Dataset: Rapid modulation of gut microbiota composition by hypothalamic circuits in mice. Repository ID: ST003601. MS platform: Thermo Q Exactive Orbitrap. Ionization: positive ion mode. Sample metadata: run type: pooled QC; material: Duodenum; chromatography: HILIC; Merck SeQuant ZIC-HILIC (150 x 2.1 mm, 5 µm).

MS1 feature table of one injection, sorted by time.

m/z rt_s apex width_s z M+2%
716.5202 213 3.7e4 26 - -
521.3333 213 3.7e4 42 - -
166.1226 213 3.7e4 23 - -
244.1289 213 3.6e4 13 - -
317.1892 213 3.0e4 29 - -
656.3971 213 2.8e4 23 - -
80.0326 213 2.5e4 160 - -
345.1763 213 2.4e4 20 - -
185.1032 213 2.2e4 46 - -
230.2113 213 2.0e4 49 - -
242.2839 216 7.5e5 16 - -
353.0831 216 6.1e5 16 1 9
368.3519 216 4.2e5 13 1 -
370.3675 216 1.9e5 13 - -
180.1382 216 1.4e5 20 - -
454.2656 216 1.4e5 16 - -
331.1607 216 6.9e4 20 - -
486.2921 216 5.2e4 23 - -
548.3249 216 3.1e4 29 - -
128.0818 216 3.0e4 62 - -
144.9878 216 2.2e4 29 - -
342.3362 220 8.6e5 13 1 -
366.3362 220 4.6e5 13 - -
228.2684 220 4.2e5 20 1 -
320.2944 220 1.1e5 13 - -
140.0706 220 1.0e5 13 - -
343.1972 220 9.7e4 20 - -
393.1513 220 4.0e4 13 - -
240.1228 220 3.7e4 13 - -
272.1125 220 3.3e4 13 - -
133.0607 223 9.3e5 13 - -
123.0554 223 7.2e5 20 - -
83.0577 223 4.7e5 23 - -
647.3387 223 2.0e5 16 1 -
367.2375 223 2.0e5 10 - -
257.1129 223 1.9e5 13 - -
115.0502 223 1.7e5 13 - -
131.0161 223 7.6e4 16 - -
387.2231 223 6.6e4 26 - -
154.0611 223 4.1e4 23 - -
145.9791 223 3.1e4 23 - -
358.3310 223 3.1e4 16 - -
497.3036 223 3.0e4 20 - -
149.0406 223 2.7e4 13 - -
193.1699 223 2.3e4 23 - -
464.2820 226 7.0e5 42 1 4
482.2931 226 5.5e5 42 - -
84.0574 226 5.3e5 29 - -
428.3883 226 5.0e5 16 1 -
96.0637 226 4.2e5 16 - -
102.0913 226 4.0e5 55 - -
152.0497 226 4.0e5 16 - -
306.1114 226 2.6e5 16 - -
125.0961 226 2.1e5 20 - -
234.0793 226 1.9e5 13 - -
520.3298 226 1.6e5 42 - -
66.0340 226 1.5e5 13 - -
154.1225 226 1.0e5 16 - -
517.3703 226 9.5e4 39 - -
517.3619 226 9.0e4 19 - -
690.5060 226 8.0e4 75 1 -
152.1069 226 7.6e4 16 - -
369.2164 226 7.4e4 13 - -
522.2859 226 6.1e4 29 - -
110.0600 226 4.2e4 39 - -
517.3819 226 3.5e4 33 - -
148.0363 226 3.2e4 16 - -
202.1297 226 3.0e4 36 - -
208.1543 226 2.3e4 71 - -
414.3726 229 4.8e5 13 - -
83.0804 229 2.1e5 29 - -
446.2241 229 1.6e5 19 - -
426.3726 229 1.2e5 16 - -
286.1757 229 7.9e4 16 - -
498.3243 229 7.0e4 13 - -
316.1864 229 4.4e4 13 - -
129.3309 229 4.0e4 39 - -
83.0713 229 3.2e4 62 - -
463.2513 229 3.1e4 33 - -
128.0706 229 2.8e4 65 - -
200.2372 233 5.4e5 13 - -
221.1105 233 3.3e5 10 - -
289.2270 233 1.3e5 13 - -
144.1747 233 9.8e4 16 - -
402.1980 233 8.1e4 16 1 -
428.3518 233 7.6e4 13 - -
534.3566 233 6.4e4 19 - -
412.3569 233 5.0e4 16 - -
440.2500 233 4.2e4 26 - -
500.3332 233 2.9e4 16 - -
484.3002 233 2.4e4 26 - -
218.1651 233 2.1e4 26 - -
172.1525 233 2.0e4 52 - -
130.5333 233 2.0e4 29 - -
430.4041 236 5.8e5 13 1 -
232.1806 236 1.1e5 13 - -
326.2068 236 8.5e4 16 - -
442.2291 236 2.9e4 16 - -
238.0991 239 9.7e5 10 1 29
84.0574 239 5.5e5 19 - -
182.1903 239 3.0e5 16 - -
416.3883 239 1.9e5 10 - -
84.0443 239 8.4e4 32 - -
503.3153 239 6.4e4 29 - -
587.3395 239 3.2e4 16 - -
472.2762 239 3.0e4 32 - -
442.2656 239 2.8e4 42 - -
258.2061 239 2.1e4 13 - -
316.1499 239 2.1e4 19 - -
496.2721 242 2.8e5 23 1 -
514.2831 242 2.2e5 23 1 -
545.2922 242 7.6e4 19 - -
403.1643 242 5.7e4 19 - -
414.2343 242 4.7e4 16 - -
562.3191 242 4.6e4 16 - -
211.1076 242 3.4e4 23 - -
132.8257 242 2.9e4 16 - -
371.1921 242 2.6e4 19 - -
175.1263 246 3.9e5 13 - -
531.3270 246 1.2e5 19 - -
83.0405 249 1.7e5 32 - -
92.0027 249 6.5e4 39 - -
155.1542 249 4.2e4 16 - -
99.0553 249 2.1e4 23 - -
95.0645 249 2.1e4 59 - -
122.0964 252 6.2e5 26 1 -
226.1225 252 3.1e5 13 - -
534.3088 252 2.8e5 16 1 -
227.1388 252 2.1e5 23 1 -
498.2885 252 1.4e5 45 1 -
580.2433 252 1.1e5 23 - -
180.1382 252 1.1e5 16 - -
134.0600 252 1.0e5 13 - -
222.1851 252 9.9e4 13 - -
144.1383 252 7.8e4 13 - -
149.0459 252 7.1e4 16 - -
329.1815 252 5.9e4 13 - -
526.2643 252 5.9e4 13 - -
601.3186 252 5.5e4 16 - -
353.2221 252 5.0e4 13 - -
788.5423 252 4.3e4 20 1 -
661.3180 252 3.6e4 23 - -
478.2618 252 3.6e4 23 - -
536.2652 252 3.0e4 29 - -
85.0760 252 2.7e4 62 - -
95.0852 252 2.6e4 29 - -
187.1076 252 2.2e4 23 - -
240.1441 252 2.1e4 20 - -
152.1182 252 2.1e4 26 - -
190.1589 255 9.3e5 13 1 -
312.1914 255 9.0e5 16 1 -
173.1324 255 1.5e5 13 - -
375.1869 255 1.3e5 13 - -
326.1091 255 1.3e5 13 - -
387.1871 255 1.0e5 16 - -
430.4042 255 9.1e4 16 - -
229.1180 255 8.7e4 16 - -
247.1286 255 8.1e4 13 - -
196.1120 255 7.9e4 13 - -
359.1921 255 7.4e4 16 - -
215.1388 255 6.8e4 20 - -
186.2216 255 5.1e4 26 - -
126.0550 255 4.0e4 23 - -
262.1798 255 3.9e4 16 - -
348.1762 255 3.6e4 13 - -
417.2339 255 3.5e4 20 - -
420.3319 255 3.1e4 104 - -
148.0604 255 2.7e4 13 - -
83.0579 259 4.6e5 65 - -
792.5757 259 1.4e5 20 1 -
496.3266 259 1.2e5 16 1 -
261.1078 259 1.2e5 13 - -
513.2993 259 1.1e5 23 1 -
226.1435 259 1.1e5 20 - -
320.1599 259 1.1e5 16 - -
155.1066 259 9.9e4 23 - -
513.3529 259 8.6e4 26 - -
96.0574 259 6.6e4 68 - -
601.3546 259 4.6e4 16 - -
132.0769 259 3.3e4 23 - -
343.1971 259 3.2e4 46 - -
118.1226 259 2.3e4 26 - -
269.1007 262 2.4e5 16 - -
764.5436 262 2.3e5 19 1 -
129.1385 262 1.7e5 13 - -
168.0655 262 1.3e5 26 - -
573.3564 262 1.2e5 16 - -
219.0974 262 1.1e5 16 - -
794.5892 262 6.0e4 19 - -
67.0248 262 5.0e4 13 - -
150.0551 262 4.2e4 59 - -
244.1289 262 4.0e4 13 - -
577.5182 262 3.9e4 13 - -
239.1388 262 3.6e4 13 - -
224.0115 262 2.9e4 59 - -
142.1226 262 2.5e4 62 - -
88.0393 265 8.1e5 101 - -
123.0553 265 6.4e5 49 - -
108.0682 265 6.1e5 81 - -
766.5590 265 5.3e5 20 1 -
94.0525 265 4.7e5 46 - -
166.0722 265 2.0e5 13 - -
446.3990 265 1.6e5 13 - -
268.0920 265 1.6e5 16 - -
312.1298 265 1.6e5 13 - -
268.0889 265 1.3e5 13 - -
82.0526 265 8.2e4 33 - -
290.1343 265 5.5e4 42 - -
95.0635 265 5.3e4 94 - -
125.0710 265 4.2e4 65 - -
556.3300 265 3.9e4 13 - -
342.2999 265 3.7e4 45 - -
97.0396 265 3.2e4 143 - -
749.5320 265 2.9e4 19 - -
102.0913 268 5.0e5 46 - -
404.1421 268 3.7e5 13 - -
137.0022 268 2.9e5 19 - -
83.0802 268 2.3e5 16 - -
79.9898 268 2.1e5 55 - -
121.0396 268 1.7e5 16 - -
373.2077 268 9.5e4 23 - -
361.1715 268 8.5e4 13 - -
162.1278 268 4.8e4 13 - -
372.3468 268 4.7e4 16 - -
89.0708 268 3.8e4 33 - -
240.1956 268 3.6e4 23 - -
126.1277 268 3.1e4 91 - -
197.0920 268 2.7e4 23 - -
84.0574 272 8.1e5 23 - -
137.0529 272 5.9e5 16 - -
137.0878 272 5.4e5 13 - -
67.0418 272 3.8e5 13 1 -
444.3836 272 2.5e5 19 - -
137.0565 272 2.0e5 16 - -
636.3423 272 1.7e5 19 - -
885.5707 272 1.7e5 16 1 20
84.0443 272 1.2e5 19 - -
414.3362 272 8.8e4 16 - -
634.3270 272 6.8e4 13 - -
76.0758 272 4.2e4 59 - -
306.2787 272 4.0e4 56 - -
105.0445 272 2.9e4 45 - -
121.0589 272 2.7e4 42 - -
106.0457 272 2.6e4 36 - -
83.0578 275 6.6e5 65 - -
178.1337 275 6.3e5 16 - -
274.0808 275 5.4e5 13 - -
60.0447 275 4.4e5 36 - -
96.0637 275 4.4e5 49 - -
650.3216 275 3.9e5 19 1 -
175.0016 275 3.8e5 16 - -
154.0721 275 3.6e5 16 - -
64.0160 275 3.5e5 36 - -
110.0348 275 2.6e5 16 - -
83.0398 275 2.5e5 33 - -
295.0657 275 1.9e5 13 - -
119.0351 275 1.6e5 13 - -
250.1043 275 1.2e5 19 - -
182.1035 275 1.2e5 19 - -
160.0618 275 1.0e5 13 - -
272.1601 275 8.4e4 23 - -
68.2699 275 7.3e4 13 - -
788.3750 275 7.2e4 16 1 -
401.2392 275 6.9e4 19 - -
136.0377 275 6.5e4 16 - -
200.0542 275 6.3e4 16 - -
692.3671 275 6.0e4 13 - -
442.3675 275 5.4e4 23 - -
671.2192 275 5.4e4 13 - -
168.1230 275 4.8e4 143 - -
73.0761 275 4.7e4 101 - -
139.0865 275 4.7e4 49 - -
238.1434 275 4.2e4 32 - -
135.0663 275 4.0e4 13 - -
268.1400 275 3.8e4 23 - -
277.9967 275 3.6e4 16 - -
780.1589 275 3.6e4 29 - -
81.9879 275 2.9e4 55 - -
282.2787 275 2.8e4 42 - -
652.3374 278 8.3e5 23 1 8
84.0578 278 5.7e5 26 - -
387.2234 278 1.2e5 20 - -
174.1025 278 7.1e4 23 - -
224.1140 278 5.5e4 23 - -
98.0713 278 5.3e4 42 - -
480.3537 278 4.6e4 13 - -
476.2167 278 4.1e4 13 - -
86.0712 278 2.3e4 59 - -
344.3156 281 5.7e5 20 1 -
272.0999 281 2.7e5 13 - -
163.1229 281 1.0e5 13 - -
158.0999 281 6.2e4 13 - -
300.2895 281 3.9e4 13 - -
576.3019 281 2.3e4 13 - -
160.1695 285 2.6e5 13 - -
316.2114 285 2.1e5 20 1 -
84.0443 285 1.0e5 43 - -
430.3676 285 8.6e4 13 - -
190.1338 285 5.7e4 26 - -
113.0709 285 4.0e4 29 - -
126.0661 285 3.4e4 26 - -
140.0818 285 3.2e4 46 - -
110.0713 285 3.0e4 39 - -
552.2070 285 3.0e4 26 - -
276.1010 285 2.9e4 13 - -
85.0761 285 2.9e4 39 - -
332.1449 285 2.6e4 23 - -
115.0502 285 2.5e4 46 - -
691.5094 285 2.3e4 26 - -
130.0499 288 9.1e5 16 1 -
123.0552 288 7.1e5 20 - -
150.1277 288 4.3e5 13 - -
172.0603 288 2.5e5 16 - -
182.9851 288 2.2e5 72 - -
141.1134 288 1.9e5 68 - -
182.1539 288 1.9e5 20 - -
211.0688 288 1.8e5 16 - -
66.0340 288 1.7e5 68 - -
115.1229 288 1.4e5 13 - -
183.0916 288 1.3e5 20 - -
129.0658 288 9.8e4 29 - -
272.1853 288 9.3e4 13 - -
589.3511 288 7.7e4 16 - -
331.0954 288 7.4e4 29 - -
267.0972 288 7.1e4 13 - -
173.1073 288 6.9e4 16 - -
147.0764 288 6.4e4 20 - -
369.2127 288 5.1e4 20 - -
138.1277 288 4.6e4 13 - -
143.0815 288 3.5e4 26 - -
157.0971 288 3.0e4 55 - -
227.0425 288 2.8e4 13 - -
222.1486 288 2.8e4 33 - -
302.1708 288 2.8e4 13 - -
99.0635 288 2.3e4 33 - -
432.2091 288 2.3e4 13 - -
177.1386 288 2.2e4 23 - -
95.0353 288 2.2e4 30 - -
91.0584 288 2.1e4 26 - -
446.3991 291 2.3e5 20 1 -
340.1248 291 1.9e5 20 - -
171.0763 291 9.6e4 16 - -
663.3342 291 4.6e4 39 1 -
386.3623 291 4.5e4 20 - -
200.1071 291 3.0e4 20 - -
769.5562 291 2.8e4 62 - -
719.5416 291 2.4e4 16 - -
419.2129 291 2.4e4 16 - -
526.2645 291 2.3e4 13 - -
247.1286 294 2.6e5 16 - -
229.1181 294 1.9e5 16 - -
130.0611 294 1.4e5 29 - -
220.1001 294 1.3e5 20 - -
149.0460 294 1.1e5 36 - -
144.0654 294 7.6e4 52 - -
334.1603 294 7.1e4 16 - -
82.0526 294 6.7e4 13 - -
538.2808 294 6.2e4 26 - -
740.5208 294 5.4e4 23 1 -
132.0768 294 4.9e4 23 - -
151.1229 294 4.9e4 13 - -
293.1494 294 4.2e4 23 - -
291.1006 294 3.8e4 16 - -
108.0808 294 3.7e4 179 - -
405.1978 294 3.6e4 16 - -
742.5368 294 3.3e4 26 - -
409.2441 294 3.3e4 23 - -
184.0604 294 3.1e4 20 - -
543.3137 294 2.9e4 13 - -
430.2293 294 2.8e4 16 - -
428.2500 294 2.7e4 42 - -
415.2186 294 2.5e4 16 - -
156.0721 294 2.4e4 20 - -
503.2459 294 2.4e4 13 - -
153.0658 294 2.3e4 30 - -
162.1123 294 2.3e4 30 - -
575.3714 294 2.3e4 16 - -
433.2834 294 2.3e4 55 - -
213.9828 294 2.1e4 20 - -
160.1331 298 8.4e5 16 1 -
514.2831 298 2.7e5 23 1 -
371.2285 298 6.1e4 16 - -
274.1395 298 4.6e4 16 - -
128.0818 298 4.6e4 33 - -
892.4358 298 4.5e4 13 - -
444.2450 298 3.6e4 20 - -
716.5217 298 3.6e4 26 - -
135.0790 298 3.5e4 118 - -
144.1747 298 3.2e4 52 - -
227.1753 298 3.0e4 88 - -
155.0814 298 3.0e4 36 - -
168.0766 298 3.0e4 59 - -
470.2605 298 2.7e4 16 - -
202.1298 298 2.7e4 59 - -
136.0215 298 2.6e4 46 - -
185.1033 298 2.3e4 26 - -
714.5065 298 2.2e4 33 - -
123.1168 298 2.2e4 13 - -
163.0616 298 2.1e4 30 - -
172.9563 298 2.1e4 16 - -
